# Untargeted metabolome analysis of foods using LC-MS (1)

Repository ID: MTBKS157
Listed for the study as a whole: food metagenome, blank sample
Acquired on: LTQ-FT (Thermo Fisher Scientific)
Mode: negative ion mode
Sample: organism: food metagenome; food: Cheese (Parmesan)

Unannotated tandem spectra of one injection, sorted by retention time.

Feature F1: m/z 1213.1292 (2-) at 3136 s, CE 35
{"mzs": [849.5155,850.4961,942.7966,1007.4426,1008.1804,1140.8547,1149.5220,1150.2173,1193.0499,1196.5145,1431.7853,1432.7433,1559.7352,1560.7395], "intensities": [0.23,0.23,0.20,1.00,0.18,0.19,0.61,0.27,0.19,0.20,0.17,0.17,0.28,0.35]}

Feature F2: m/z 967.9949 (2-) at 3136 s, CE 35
{"mzs": [374.3120,789.6616,829.3712,830.0662,838.1578,845.1862,885.5704,893.1927,902.1363,911.1549,947.2219,950.7081,1543.6907,1579.7756], "intensities": [0.05,0.10,0.19,0.06,0.89,0.09,0.03,0.15,1.00,0.07,0.03,0.09,0.04,0.03]}

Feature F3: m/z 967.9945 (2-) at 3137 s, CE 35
{"mzs": [789.8224,829.3589,830.2045,838.2652,839.0853,845.3750,881.3422,885.8937,893.2773,902.3048,911.2628,951.1241,1543.6941,1579.7124], "intensities": [0.09,0.13,0.09,0.76,0.07,0.07,0.03,0.03,0.10,1.00,0.07,0.04,0.03,0.03]}

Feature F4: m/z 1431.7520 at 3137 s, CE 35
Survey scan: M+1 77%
{"mzs": [1258.6510,1369.7034,1387.6848,1413.6486], "intensities": [0.09,0.05,1.00,0.03]}

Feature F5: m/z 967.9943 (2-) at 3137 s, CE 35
{"mzs": [374.2985,789.7226,829.4869,830.0955,837.9722,838.5884,844.9929,885.4199,893.0242,893.7636,902.1779,911.1851,947.1030,950.5485], "intensities": [0.06,0.11,0.17,0.04,0.68,0.25,0.05,0.05,0.09,0.04,1.00,0.07,0.04,0.10]}

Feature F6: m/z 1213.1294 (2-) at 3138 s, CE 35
{"mzs": [849.5150,850.4999,942.8687,998.7656,1007.4468,1008.2844,1140.9050,1149.8408,1193.3239,1196.3353,1197.0383,1559.7112,1560.7560,1561.7322], "intensities": [0.28,0.34,0.24,0.24,0.98,0.56,0.29,1.00,0.29,0.29,0.31,0.31,0.48,0.22]}

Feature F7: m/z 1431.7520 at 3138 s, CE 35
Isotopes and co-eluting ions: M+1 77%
{"mzs": [1258.7036,1369.6272,1387.7068,1388.6683], "intensities": [0.10,0.04,1.00,0.13]}

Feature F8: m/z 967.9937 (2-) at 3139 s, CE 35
{"mzs": [374.2816,789.3506,789.9895,829.3679,830.1821,838.2864,839.0636,845.3788,892.9924,893.6637,902.3453,910.9893,911.6494,950.7828], "intensities": [0.04,0.05,0.06,0.17,0.09,0.83,0.04,0.06,0.06,0.10,1.00,0.06,0.04,0.07]}

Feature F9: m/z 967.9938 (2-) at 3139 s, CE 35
{"mzs": [374.2648,789.6589,828.9651,829.6874,838.1516,845.1246,893.1756,902.1616,910.9936,911.7132,950.3284,951.2053,1543.7377,1579.9357], "intensities": [0.05,0.13,0.07,0.19,0.96,0.08,0.15,1.00,0.03,0.03,0.08,0.05,0.03,0.05]}

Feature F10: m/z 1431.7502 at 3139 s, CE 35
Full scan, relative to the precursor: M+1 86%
{"mzs": [1258.6854,1369.6890,1387.7095], "intensities": [0.10,0.03,1.00]}

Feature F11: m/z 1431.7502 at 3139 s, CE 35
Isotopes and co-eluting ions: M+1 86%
{"mzs": [1258.6394,1302.6799,1369.6924,1387.6862,1388.6993,1413.5870], "intensities": [0.10,0.02,0.04,1.00,0.10,0.02]}

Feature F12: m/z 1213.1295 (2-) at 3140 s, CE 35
{"mzs": [849.5167,850.5397,998.8678,1007.4023,1008.3606,1140.5995,1149.6604,1150.3704,1193.2299,1196.4642,1431.6610,1432.6938,1559.8312,1560.7694], "intensities": [0.25,0.27,0.27,1.00,0.29,0.21,0.80,0.22,0.32,0.25,0.25,0.20,0.30,0.40]}

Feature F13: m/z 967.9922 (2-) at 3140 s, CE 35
{"mzs": [789.7546,829.4169,830.2028,838.2995,839.1354,845.3677,893.3898,894.1572,902.3475,903.1675,911.3126,947.3443,950.6940,1543.7118], "intensities": [0.09,0.11,0.11,0.71,0.18,0.08,0.09,0.05,1.00,0.18,0.09,0.04,0.08,0.04]}

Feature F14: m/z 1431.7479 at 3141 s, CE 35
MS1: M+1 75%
{"mzs": [1258.6819,1369.6512,1387.6941,1388.7046,1413.7006], "intensities": [0.10,0.03,1.00,0.10,0.02]}

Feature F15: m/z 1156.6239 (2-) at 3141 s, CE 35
{"mzs": [1112.6921,1113.3406,1134.8854], "intensities": [0.17,0.24,1.00]}

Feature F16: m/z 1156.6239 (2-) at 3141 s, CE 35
{"mzs": [1103.8274,1112.5928,1134.5232], "intensities": [0.02,0.53,1.00]}

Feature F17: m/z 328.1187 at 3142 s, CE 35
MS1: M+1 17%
{"mzs": [146.9391,162.0009,163.0805,164.0117,176.1039,180.0599,204.1413,266.1255,284.2191,310.1466], "intensities": [0.08,0.26,0.09,0.11,0.21,0.21,0.02,1.00,0.25,0.03]}

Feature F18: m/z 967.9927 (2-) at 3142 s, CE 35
{"mzs": [374.2827,789.8074,829.4263,830.2167,838.3026,839.0786,844.9983,845.7863,893.2518,894.1426,902.2371,903.0332,911.2885,950.7449], "intensities": [0.05,0.07,0.12,0.16,0.74,0.17,0.04,0.05,0.10,0.04,1.00,0.24,0.07,0.09]}

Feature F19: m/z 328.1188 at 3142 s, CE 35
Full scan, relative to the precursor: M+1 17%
{"mzs": [147.0339,161.9651,163.0043,163.9994,176.0973,180.0116,266.1831,284.1273,310.1203], "intensities": [0.09,0.28,0.07,0.11,0.23,0.21,1.00,0.25,0.03]}

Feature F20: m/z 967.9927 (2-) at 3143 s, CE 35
{"mzs": [374.2740,789.9346,829.4610,830.2938,838.4694,839.2013,845.7504,893.4174,894.2200,902.5089,903.1865,911.8892,950.9238,951.6499], "intensities": [0.06,0.09,0.08,0.25,0.73,0.44,0.10,0.11,0.10,1.00,0.55,0.14,0.07,0.09]}

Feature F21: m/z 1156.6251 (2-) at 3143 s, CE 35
{"mzs": [1111.9386,1112.6357,1134.5603,1998.5338], "intensities": [0.03,0.23,0.57,1.00]}

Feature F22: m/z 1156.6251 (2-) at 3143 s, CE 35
{"mzs": [1113.0291,1134.9133], "intensities": [0.42,1.00]}

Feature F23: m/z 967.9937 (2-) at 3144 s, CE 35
{"mzs": [374.2809,789.4925,790.3178,829.4520,830.1992,838.2950,839.0806,845.6330,893.7318,902.2802,903.0614,911.2752,950.6169,1543.7015], "intensities": [0.05,0.07,0.05,0.12,0.12,0.79,0.17,0.05,0.08,1.00,0.16,0.07,0.09,0.05]}

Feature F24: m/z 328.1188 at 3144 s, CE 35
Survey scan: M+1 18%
{"mzs": [146.9706,161.9919,163.0026,164.0630,176.0547,180.0687,192.1232,266.1616,284.1545,310.1401], "intensities": [0.08,0.26,0.07,0.11,0.21,0.20,0.02,1.00,0.22,0.04]}

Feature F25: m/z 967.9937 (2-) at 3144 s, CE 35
{"mzs": [374.3466,789.9488,829.8021,830.5992,838.4717,839.1898,845.8654,893.4798,894.1097,902.6609,903.5582,911.5847,947.6548,951.1906], "intensities": [0.03,0.06,0.14,0.06,0.53,0.30,0.05,0.08,0.07,1.00,0.11,0.07,0.03,0.08]}

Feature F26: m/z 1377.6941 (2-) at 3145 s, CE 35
{"mzs": [728.1439,1092.9237,1115.5044,1262.4789,1295.0315,1317.5090,1333.5869,1355.5388,1360.9818,1362.8586,1742.9905,1925.8435,1943.3910,1995.5514], "intensities": [0.37,0.24,0.22,0.14,0.12,0.21,0.39,1.00,0.09,0.30,0.18,0.08,0.11,0.08]}

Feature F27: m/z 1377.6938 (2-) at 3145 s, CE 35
{"mzs": [751.8356,847.4313,1032.4441,1040.4664,1334.5699,1336.4573,1347.0344,1356.2683,1356.9122,1358.0385,1866.0315,1932.6311,1977.9656,1990.3981], "intensities": [0.16,0.22,0.09,0.08,0.47,0.10,0.07,1.00,0.06,0.47,0.06,0.08,0.06,0.15]}

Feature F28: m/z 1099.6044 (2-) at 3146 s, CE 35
{"mzs": [1055.8301,1077.7517], "intensities": [0.35,1.00]}

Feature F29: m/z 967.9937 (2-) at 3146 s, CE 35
{"mzs": [374.2171,789.9586,829.4394,830.2493,838.7002,839.6251,845.7746,893.7514,902.6922,903.6208,911.6142,947.7437,951.1066,1544.7526], "intensities": [0.03,0.07,0.04,0.15,0.72,0.05,0.05,0.10,1.00,0.08,0.07,0.03,0.09,0.03]}

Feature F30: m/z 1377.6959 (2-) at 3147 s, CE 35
{"mzs": [1166.0525,1298.2405,1333.5637,1348.9012,1354.9385,1355.7485,1361.8613,1895.8430,1985.5817,1987.9183], "intensities": [0.05,0.38,0.56,0.11,0.47,1.00,0.20,0.05,0.04,0.09]}
